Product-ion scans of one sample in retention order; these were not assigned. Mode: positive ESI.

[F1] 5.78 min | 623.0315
m/z,Relative intensity
289.930,6
331.943,12
351.952,6
353.948,4
373.957,4
393.963,18
413.971,16
415.965,12
455.983,20
457.978,6
475.989,21
477.985,37
478.986,4
540.004,100
541.005,9
558.015,32
623.031,94

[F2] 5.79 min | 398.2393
m/z,Relative intensity
237.100,4
283.254,8
311.281,17
395.168,4
396.165,7
398.240,100

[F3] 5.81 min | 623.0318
m/z,Relative intensity
289.930,6
290.916,4
329.947,4
331.945,11
351.950,8
353.947,4
373.955,4
391.969,4
393.964,23
395.959,4
413.971,14
415.966,14
455.982,22
457.978,6
475.990,21
477.985,37
540.004,100
541.005,9
558.015,32
623.031,89

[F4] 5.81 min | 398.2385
m/z,Relative intensity
130.982,5
159.095,7
283.245,5
311.282,28
312.290,9
395.161,4
398.238,100

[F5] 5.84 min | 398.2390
m/z,Relative intensity
197.112,4
311.284,50
312.290,5
396.164,3
398.237,100

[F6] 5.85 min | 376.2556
m/z,Relative intensity
86.030,15
91.025,7
105.041,7
117.043,16
118.048,6
119.059,77
120.064,11
126.073,4
131.062,9
133.077,12
138.997,4
143.064,7
145.078,100
146.081,17
157.085,5
159.095,54
162.082,7
173.079,6
187.129,12
195.067,6
202.104,7
204.155,16
230.138,6
245.051,16
301.114,5
358.190,5
374.298,9
376.254,8

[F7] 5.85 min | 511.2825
m/z,Relative intensity
95.057,3
152.047,3
207.117,18
234.053,100
235.058,22
236.049,9
252.064,29
253.067,4
254.065,5
256.250,9
283.253,3
299.187,5
300.198,5
301.197,3
327.127,19
328.132,5
332.185,3
379.162,3
509.254,3
509.312,6
511.281,9

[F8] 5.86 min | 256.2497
m/z,Relative intensity
70.036,1
74.027,2
83.054,2
86.030,1
88.045,12
102.062,10
116.080,7
125.070,2
130.096,1
144.114,2
158.131,2
172.150,2
186.165,1
229.043,1
230.050,1
256.249,100

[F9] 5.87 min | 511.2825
m/z,Relative intensity
207.116,13
217.117,4
234.053,100
235.058,24
236.051,9
252.065,35
253.066,5
256.246,22
257.248,6
283.250,14
284.254,5
299.180,4
300.196,5
311.282,5
327.131,18
332.181,4
509.311,5
511.280,10

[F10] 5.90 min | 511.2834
m/z,Relative intensity
88.046,5
207.117,9
208.118,6
234.053,100
235.057,21
252.064,27
256.247,20
283.249,28
300.194,7
311.283,7
327.129,23
328.131,7
332.183,6
509.321,8
509.460,9
511.280,14

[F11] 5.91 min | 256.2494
m/z,Relative intensity
71.055,1
74.026,3
83.055,3
88.045,9
102.063,10
116.079,6
130.096,2
144.114,3
155.038,2
229.042,2
256.249,100

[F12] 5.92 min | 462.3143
m/z,Relative intensity
220.040,1
238.051,1
299.051,1
333.160,1
335.152,1
350.186,14
351.191,4
352.197,2
353.201,1
460.303,1
462.315,100

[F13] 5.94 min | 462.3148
m/z,Relative intensity
238.055,1
333.161,1
334.161,1
350.185,15
351.187,4
352.202,3
462.315,100

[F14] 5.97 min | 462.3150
m/z,Relative intensity
238.052,1
299.049,1
333.156,2
350.185,12
351.187,3
352.200,1
459.352,1
462.314,100

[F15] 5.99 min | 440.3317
m/z,Relative intensity
79.021,2
81.039,3
109.037,18
135.020,7
137.036,5
140.044,2
152.048,100
153.034,7
153.048,6
154.038,2
154.064,14
155.048,4
155.069,2
180.045,91
181.030,21
182.033,5
182.062,10
183.042,3
199.045,3
229.138,5
311.282,72
312.284,2
325.300,8
437.195,3
437.282,3
438.190,8

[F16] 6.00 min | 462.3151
m/z,Relative intensity
333.159,1
334.166,1
350.186,12
351.191,3
352.196,2
381.289,2
459.309,1
459.344,1
462.315,100

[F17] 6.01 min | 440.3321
m/z,Relative intensity
70.031,3
79.021,4
81.037,5
97.038,3
109.037,15
110.041,2
135.019,3
136.022,2
137.037,4
140.048,2
152.049,96
153.033,6
153.051,19
154.064,14
171.047,2
180.046,86
181.029,28
182.062,11
183.043,5
183.130,2
199.041,3
229.136,4
311.283,100
312.287,5
325.298,14
437.191,9
437.287,3
438.196,6

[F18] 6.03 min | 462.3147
m/z,Relative intensity
225.028,1
238.050,1
333.161,2
350.185,8
351.187,2
352.203,1
459.300,1
459.348,2
460.308,1
462.314,100

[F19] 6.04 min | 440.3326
m/z,Relative intensity
81.040,3
109.037,14
137.036,8
139.014,3
152.049,69
153.031,10
153.049,10
154.063,6
155.052,3
171.041,4
180.045,65
181.030,31
182.061,7
183.046,4
198.054,3
211.126,4
311.284,100
312.294,5
325.303,10
326.197,3
437.190,10
437.289,3
438.193,9

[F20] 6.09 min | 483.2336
m/z,Relative intensity
142.915,93
160.927,4
192.093,3
481.311,5
483.234,100

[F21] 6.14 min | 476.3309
m/z,Relative intensity
251.032,3
307.097,3
350.183,4
364.203,12
473.302,2
473.367,2
476.330,100

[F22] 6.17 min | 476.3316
m/z,Relative intensity
238.054,3
350.183,4
409.287,3
476.330,100

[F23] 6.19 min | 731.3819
m/z,Relative intensity
194.983,3
195.065,1
211.062,2
464.239,1
481.236,1
504.264,1
511.198,1
520.297,5
521.302,2
522.298,1
537.303,1
567.261,1
658.316,1
675.318,3
676.322,1
677.323,1
714.379,5
715.382,3
716.383,1
731.382,100

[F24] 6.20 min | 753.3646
m/z,Relative intensity
558.276,1
753.365,100

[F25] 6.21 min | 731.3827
m/z,Relative intensity
194.984,1
195.065,1
211.062,2
299.099,1
464.231,1
481.237,1
511.194,1
520.298,6
521.300,2
522.300,1
537.299,1
567.259,1
658.313,1
675.317,4
676.321,2
677.323,1
714.380,6
715.382,3
716.385,1
731.382,100

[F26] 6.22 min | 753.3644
m/z,Relative intensity
558.276,1
559.276,1
753.364,100

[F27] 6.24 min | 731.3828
m/z,Relative intensity
194.985,2
195.066,1
211.062,2
464.231,1
511.196,1
518.283,1
520.299,6
521.302,2
522.302,1
537.302,1
567.259,1
658.316,1
675.319,4
676.324,2
677.318,1
714.379,7
715.381,3
716.380,1
731.382,100

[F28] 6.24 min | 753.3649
m/z,Relative intensity
558.278,2
753.364,100

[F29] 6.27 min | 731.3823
m/z,Relative intensity
95.054,1
171.042,1
194.984,10
195.065,2
211.063,2
372.168,1
449.211,1
464.232,1
481.234,1
512.199,1
518.284,1
520.298,7
521.299,3
522.303,1
537.299,1
537.486,2
644.018,1
658.319,1
659.323,2
675.320,4
676.324,2
677.326,1
714.378,8
715.382,3
716.385,1
717.382,1
729.478,1
731.382,100

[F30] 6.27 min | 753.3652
m/z,Relative intensity
194.984,1
198.955,3
263.122,1
360.181,3
437.188,1
523.473,1
558.272,1
579.527,1
750.469,1
751.487,1
753.364,100

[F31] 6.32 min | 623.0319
m/z,Relative intensity
125.965,4
269.924,5
289.932,8
290.915,5
291.926,4
331.944,12
333.941,5
351.950,9
353.945,5
373.955,5
393.964,23
395.959,4
413.971,13
415.966,13
455.982,22
457.979,7
475.990,24
477.985,41
478.988,4
540.004,100
541.007,13
558.014,30
623.031,92

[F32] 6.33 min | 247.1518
m/z,Relative intensity
70.031,7
83.030,4
107.032,5
120.054,19
124.061,100
125.038,3
125.064,6
148.064,14
154.050,19
165.091,8

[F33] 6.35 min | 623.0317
m/z,Relative intensity
125.966,5
269.923,4
287.936,4
289.931,7
291.927,4
329.948,5
331.944,13
333.941,4
351.952,11
353.948,5
393.964,28
395.958,6
413.971,17
415.967,15
455.983,22
457.980,5
475.990,24
477.985,42
478.983,4
540.004,100
541.007,10
558.015,33
623.031,96

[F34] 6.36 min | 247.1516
m/z,Relative intensity
98.030,7
107.033,10
120.053,14
124.060,100
125.064,8
148.065,18
154.051,9
165.091,10
245.118,5

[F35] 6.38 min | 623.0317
m/z,Relative intensity
269.924,5
287.935,4
289.932,7
290.915,4
291.930,4
331.945,12
351.952,8
353.947,4
373.957,4
393.963,22
395.960,4
413.972,12
415.967,14
455.982,17
457.979,7
475.989,20
477.986,37
478.981,4
540.004,100
541.006,9
558.014,30
623.031,90

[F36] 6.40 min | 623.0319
m/z,Relative intensity
125.966,5
269.925,5
289.931,8
290.915,4
291.926,5
329.947,5
331.945,12
333.941,5
351.951,9
353.947,5
373.956,4
393.964,24
395.959,4
413.972,14
415.966,13
455.983,19
457.979,7
475.990,26
477.986,36
478.987,4
540.004,100
541.003,8
558.015,34
559.017,4
623.032,97

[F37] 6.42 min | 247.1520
m/z,Relative intensity
98.034,5
103.027,6
107.031,5
120.056,13
124.061,100
125.064,6
133.055,3
148.064,22
154.053,7
165.093,10
189.095,4
206.123,3

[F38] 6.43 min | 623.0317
m/z,Relative intensity
287.935,4
289.931,6
290.915,4
309.940,4
331.944,11
351.951,8
373.956,5
393.964,26
395.960,6
413.970,13
415.965,12
455.983,19
457.979,5
475.989,20
477.985,36
540.004,100
541.008,11
558.015,32
623.032,96

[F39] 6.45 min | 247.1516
m/z,Relative intensity
98.031,3
107.033,8
120.053,14
124.061,100
125.063,4
148.063,23
154.052,7
165.092,8
245.113,4

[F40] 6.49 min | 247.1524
m/z,Relative intensity
83.029,4
107.032,13
120.055,15
124.061,100
125.066,10
148.062,24
165.092,8

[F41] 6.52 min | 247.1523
m/z,Relative intensity
83.029,8
107.032,5
120.055,11
124.061,100
125.062,10
148.064,22
153.045,3
154.054,5
165.092,5
206.125,3

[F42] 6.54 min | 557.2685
m/z,Relative intensity
225.029,2
263.126,3
283.253,3
555.423,2
557.267,100

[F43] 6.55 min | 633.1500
m/z,Relative intensity
123.089,1
194.983,5
223.044,2
224.049,1
227.028,1
286.994,1
299.053,3
302.052,1
355.060,2
356.062,3
357.058,4
361.017,1
398.332,2
439.379,2
630.319,1
631.438,2
633.150,100

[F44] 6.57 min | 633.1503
m/z,Relative intensity
194.985,4
223.046,2
225.027,1
225.045,1
227.022,1
284.998,1
285.999,1
286.992,1
288.000,1
299.057,2
300.050,2
301.048,3
343.003,1
355.060,2
356.060,4
357.059,5
358.063,1
360.023,1
361.025,1
371.094,1
373.090,1
439.364,1
630.425,1
631.498,1
633.149,100

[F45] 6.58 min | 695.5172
m/z,Relative intensity
95.056,7
109.073,6
123.090,7
137.108,6
207.195,4
232.082,6
234.096,3
260.078,18
261.062,4
262.093,15
278.091,9
280.103,3
288.075,15
299.245,10
305.099,12
306.086,52
307.090,8
311.284,17
312.290,5
324.096,5
325.100,3
436.229,5
521.454,13
522.458,7
523.469,100
524.474,35
525.477,7
693.453,7

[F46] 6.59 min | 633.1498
m/z,Relative intensity
74.015,1
184.867,1
194.984,3
223.046,3
224.049,1
225.025,3
225.046,2
226.043,1
227.026,1
281.040,1
284.999,3
286.995,1
288.001,1
299.048,4
300.049,2
301.049,2
355.060,3
356.059,4
357.059,4
358.059,2
359.025,1
360.020,1
361.018,1
373.093,1
374.094,1
631.447,1
631.518,1
633.149,100

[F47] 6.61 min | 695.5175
m/z,Relative intensity
85.070,4
95.055,4
109.072,8
111.091,4
123.090,5
137.108,5
232.084,8
260.078,21
261.063,3
262.093,14
278.089,11
288.076,15
296.102,5
299.248,6
300.249,3
305.102,11
306.087,73
307.090,11
311.285,24
312.287,7
324.099,5
436.231,9
521.454,18
522.459,10
523.470,100
524.474,41
525.475,10
693.455,7

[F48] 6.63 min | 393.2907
m/z,Relative intensity
391.187,8
391.275,11
393.290,100

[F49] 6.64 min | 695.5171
m/z,Relative intensity
95.055,9
109.074,8
111.090,6
123.091,3
137.110,3
207.198,4
225.206,4
232.083,8
234.097,3
250.092,5
260.077,17
262.093,13
278.087,8
279.096,4
288.076,15
299.246,18
305.100,6
306.086,51
307.091,9
308.093,4
311.284,22
324.096,5
436.233,5
521.452,18
522.456,6
523.468,100
524.473,45
525.473,8

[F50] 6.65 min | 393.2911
m/z,Relative intensity
391.120,3
391.189,5
391.273,17
393.289,100

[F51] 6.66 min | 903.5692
m/z,Relative intensity
523.466,1
530.339,1
739.457,2
845.518,1
846.530,1
847.550,1
901.547,1
903.570,100

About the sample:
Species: Micrococcus sp.
Mass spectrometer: impact HD
Run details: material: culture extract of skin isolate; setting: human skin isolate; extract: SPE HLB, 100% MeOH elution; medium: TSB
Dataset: Human Skin Microbiome Isolates
Keywords: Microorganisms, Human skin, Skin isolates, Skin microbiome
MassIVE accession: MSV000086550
